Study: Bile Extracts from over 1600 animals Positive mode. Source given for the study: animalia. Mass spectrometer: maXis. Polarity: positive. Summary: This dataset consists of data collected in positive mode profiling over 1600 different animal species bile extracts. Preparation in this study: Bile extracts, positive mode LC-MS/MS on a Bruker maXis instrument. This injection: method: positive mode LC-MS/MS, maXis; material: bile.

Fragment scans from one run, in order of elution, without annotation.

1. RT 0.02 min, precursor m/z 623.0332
289.942, 5%; 291.938, 6%; 331.954, 14%; 351.962, 6%; 353.954, 5%; 393.972, 23%; 395.962, 5%; 413.974, 11%; 415.972, 13%; 455.989, 20%; 457.982, 6%; 475.994, 20%; 477.991, 36%; 478.980, 6%; 540.006, 100%; 541.008, 11%; 558.015, 32%; 623.031, 99%

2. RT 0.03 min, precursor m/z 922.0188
921.895, 11%; 922.017, 100%

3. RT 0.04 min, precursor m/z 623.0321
287.948, 6%; 289.943, 8%; 331.953, 11%; 351.963, 11%; 352.946, 5%; 353.955, 6%; 373.965, 6%; 393.970, 21%; 413.972, 14%; 415.971, 13%; 455.989, 22%; 457.981, 8%; 475.995, 21%; 477.989, 38%; 540.006, 100%; 541.005, 12%; 558.015, 31%; 623.032, 96%

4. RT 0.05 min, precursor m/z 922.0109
115.034, 3%; 133.000, 3%; 301.146, 4%; 789.993, 4%; 922.011, 100%

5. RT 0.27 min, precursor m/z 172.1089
96.068, 5%; 96.101, 3%; 99.044, 11%; 100.049, 8%; 110.098, 4%; 114.070, 4%; 116.070, 8%; 123.078, 3%; 128.116, 4%; 170.094, 5%; 172.107, 100%

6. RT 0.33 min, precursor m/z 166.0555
95.064, 14%; 102.051, 4%; 103.034, 5%; 103.057, 60%; 104.059, 10%; 109.069, 3%; 119.052, 6%; 119.080, 3%; 120.083, 100%; 121.068, 4%; 121.087, 9%; 123.049, 4%; 134.060, 3%; 135.098, 2%; 154.044, 2%

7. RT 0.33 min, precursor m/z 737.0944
101.062, 3%; 114.067, 22%; 115.087, 2%; 116.073, 31%; 117.083, 2%; 147.104, 1%; 176.107, 2%; 199.078, 1%; 447.045, 2%; 477.987, 3%; 539.998, 5%; 558.003, 2%; 621.810, 2%; 621.861, 4%; 621.936, 12%; 622.031, 100%; 623.042, 12%; 624.028, 4%

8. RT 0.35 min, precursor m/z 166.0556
95.050, 26%; 95.064, 47%; 96.072, 6%; 103.057, 100%; 104.061, 10%; 119.054, 6%; 120.082, 96%; 121.044, 6%; 121.085, 15%; 123.043, 7%; 128.049, 5%; 138.999, 6%; 152.065, 6%

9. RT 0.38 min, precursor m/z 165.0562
95.014, 3%; 95.053, 22%; 102.050, 4%; 103.057, 84%; 104.056, 7%; 107.052, 3%; 118.064, 6%; 119.053, 19%; 120.083, 100%; 121.073, 4%; 122.069, 4%; 123.044, 9%; 152.124, 3%

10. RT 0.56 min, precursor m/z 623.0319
289.942, 9%; 329.959, 5%; 331.954, 10%; 351.960, 8%; 353.959, 5%; 373.962, 5%; 393.970, 20%; 413.977, 15%; 415.972, 14%; 455.988, 21%; 457.983, 5%; 475.994, 19%; 477.989, 39%; 478.984, 6%; 540.006, 100%; 541.013, 13%; 558.017, 34%; 623.033, 86%

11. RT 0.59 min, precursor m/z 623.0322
269.935, 5%; 289.946, 5%; 329.955, 6%; 331.955, 15%; 351.959, 8%; 353.955, 5%; 393.972, 26%; 413.978, 15%; 415.972, 15%; 455.987, 22%; 457.988, 8%; 475.994, 25%; 477.986, 36%; 478.981, 7%; 540.006, 100%; 541.011, 13%; 558.017, 36%; 623.033, 87%

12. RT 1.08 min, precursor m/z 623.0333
287.949, 5%; 289.945, 8%; 290.928, 5%; 331.955, 13%; 351.961, 9%; 353.953, 5%; 393.967, 24%; 413.975, 13%; 415.970, 14%; 455.986, 23%; 457.981, 7%; 475.992, 24%; 477.990, 41%; 478.985, 6%; 540.007, 100%; 541.010, 12%; 558.017, 36%; 623.032, 90%

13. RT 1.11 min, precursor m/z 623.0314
204.976, 5%; 269.933, 5%; 289.942, 7%; 290.926, 6%; 331.955, 11%; 351.959, 9%; 373.959, 5%; 393.970, 18%; 413.976, 14%; 415.970, 15%; 455.987, 20%; 457.986, 7%; 475.996, 20%; 477.988, 40%; 540.007, 100%; 541.007, 11%; 558.016, 29%; 623.031, 92%

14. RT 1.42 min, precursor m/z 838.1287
144.083, 37%; 145.084, 4%; 217.098, 37%; 218.092, 19%; 219.099, 6%; 305.173, 3%; 539.988, 3%; 621.915, 10%; 622.031, 100%; 623.046, 14%; 623.967, 4%; 630.403, 4%; 643.963, 3%; 770.959, 4%

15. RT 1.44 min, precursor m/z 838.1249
144.078, 23%; 145.100, 3%; 167.059, 3%; 217.097, 30%; 218.094, 8%; 393.976, 4%; 502.922, 3%; 563.988, 3%; 621.870, 5%; 622.032, 100%; 622.901, 3%; 623.032, 20%

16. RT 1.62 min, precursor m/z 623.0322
289.941, 8%; 329.957, 7%; 331.954, 15%; 351.957, 11%; 373.965, 6%; 393.973, 26%; 413.978, 14%; 415.972, 14%; 455.987, 23%; 457.980, 7%; 475.996, 26%; 477.991, 44%; 478.990, 6%; 540.007, 100%; 541.005, 12%; 558.021, 34%; 559.018, 6%; 623.033, 95%

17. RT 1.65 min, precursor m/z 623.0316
289.940, 7%; 331.954, 11%; 333.952, 6%; 351.960, 9%; 354.940, 5%; 373.969, 5%; 393.970, 22%; 413.975, 15%; 415.972, 14%; 455.990, 20%; 457.977, 6%; 475.993, 21%; 477.989, 44%; 478.990, 6%; 540.005, 100%; 541.011, 13%; 558.013, 33%; 623.034, 90%

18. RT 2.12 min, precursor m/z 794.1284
116.077, 4%; 144.034, 4%; 144.082, 100%; 145.087, 14%; 169.077, 4%; 173.071, 5%; 173.108, 62%; 174.053, 5%; 174.114, 12%; 175.116, 5%; 622.043, 21%; 623.020, 8%

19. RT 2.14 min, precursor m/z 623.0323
125.993, 5%; 289.944, 7%; 290.925, 5%; 331.954, 11%; 351.958, 8%; 353.957, 6%; 393.968, 25%; 413.978, 16%; 415.971, 13%; 455.986, 21%; 457.982, 6%; 475.991, 20%; 477.990, 42%; 478.991, 5%; 540.006, 100%; 541.007, 15%; 558.018, 34%; 623.033, 91%

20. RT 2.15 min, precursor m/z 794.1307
144.039, 3%; 144.081, 100%; 145.085, 12%; 156.064, 3%; 173.109, 54%; 174.112, 10%; 374.050, 3%; 506.082, 3%; 621.828, 3%; 622.004, 24%; 623.013, 3%; 705.984, 5%; 749.974, 3%

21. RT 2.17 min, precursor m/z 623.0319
125.993, 5%; 289.946, 8%; 329.957, 6%; 331.954, 14%; 351.961, 9%; 393.971, 24%; 395.966, 6%; 413.977, 18%; 415.971, 14%; 455.987, 23%; 457.986, 9%; 475.995, 27%; 477.989, 46%; 478.987, 6%; 540.004, 100%; 541.012, 13%; 558.016, 34%; 623.032, 99%

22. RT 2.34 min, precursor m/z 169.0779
115.058, 15%; 116.062, 2%; 142.067, 5%; 143.064, 3%; 169.079, 100%

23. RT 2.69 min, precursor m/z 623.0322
269.935, 5%; 289.944, 8%; 290.926, 5%; 331.955, 14%; 351.958, 8%; 353.958, 6%; 393.969, 24%; 413.978, 14%; 415.972, 18%; 455.989, 19%; 457.983, 6%; 475.994, 25%; 477.991, 41%; 478.986, 6%; 540.004, 100%; 541.012, 13%; 558.016, 38%; 623.031, 100%

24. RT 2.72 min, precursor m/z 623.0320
269.940, 5%; 287.948, 5%; 289.944, 6%; 311.947, 5%; 331.952, 12%; 351.962, 10%; 353.953, 6%; 393.972, 21%; 413.977, 14%; 415.971, 15%; 455.986, 20%; 457.981, 8%; 475.992, 22%; 477.989, 41%; 540.007, 100%; 541.009, 13%; 558.018, 34%; 623.033, 89%

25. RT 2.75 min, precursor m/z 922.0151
139.028, 3%; 301.075, 22%; 302.077, 6%; 303.058, 3%; 316.175, 3%; 435.074, 3%; 529.206, 3%; 922.016, 100%

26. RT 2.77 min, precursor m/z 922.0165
301.041, 8%; 301.076, 20%; 301.139, 3%; 302.069, 7%; 326.052, 3%; 370.109, 3%; 399.131, 3%; 565.961, 4%; 622.019, 4%; 622.056, 3%; 677.968, 3%; 922.012, 100%

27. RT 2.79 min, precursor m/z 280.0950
105.071, 6%; 108.048, 26%; 110.065, 8%; 120.080, 19%; 121.087, 16%; 124.089, 40%; 125.085, 12%; 156.012, 40%; 157.017, 8%; 167.077, 10%; 186.012, 7%; 186.036, 17%; 204.043, 100%; 205.047, 16%; 213.116, 19%; 217.103, 6%; 246.125, 13%; 278.153, 8%

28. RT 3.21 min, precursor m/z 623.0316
269.939, 5%; 289.944, 7%; 331.950, 14%; 333.948, 6%; 351.960, 8%; 353.957, 6%; 393.970, 24%; 413.977, 15%; 415.973, 13%; 455.990, 22%; 457.982, 7%; 475.994, 24%; 477.986, 39%; 478.984, 5%; 540.005, 100%; 541.007, 12%; 558.014, 32%; 623.030, 83%

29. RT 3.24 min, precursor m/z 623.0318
287.946, 6%; 289.943, 7%; 290.928, 5%; 291.938, 6%; 331.952, 13%; 351.961, 11%; 393.970, 26%; 413.977, 15%; 415.971, 16%; 455.987, 21%; 457.985, 6%; 475.994, 25%; 477.989, 42%; 540.005, 100%; 541.003, 10%; 558.014, 32%; 559.023, 5%; 623.034, 84%

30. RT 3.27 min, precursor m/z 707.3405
120.076, 9%; 187.111, 100%; 188.115, 5%; 199.116, 7%; 227.104, 23%; 228.105, 7%; 245.119, 5%; 267.156, 11%; 268.155, 6%; 280.140, 6%; 295.143, 7%; 298.115, 5%; 304.167, 6%; 413.195, 9%; 521.234, 8%; 622.017, 6%; 644.010, 15%; 645.001, 7%
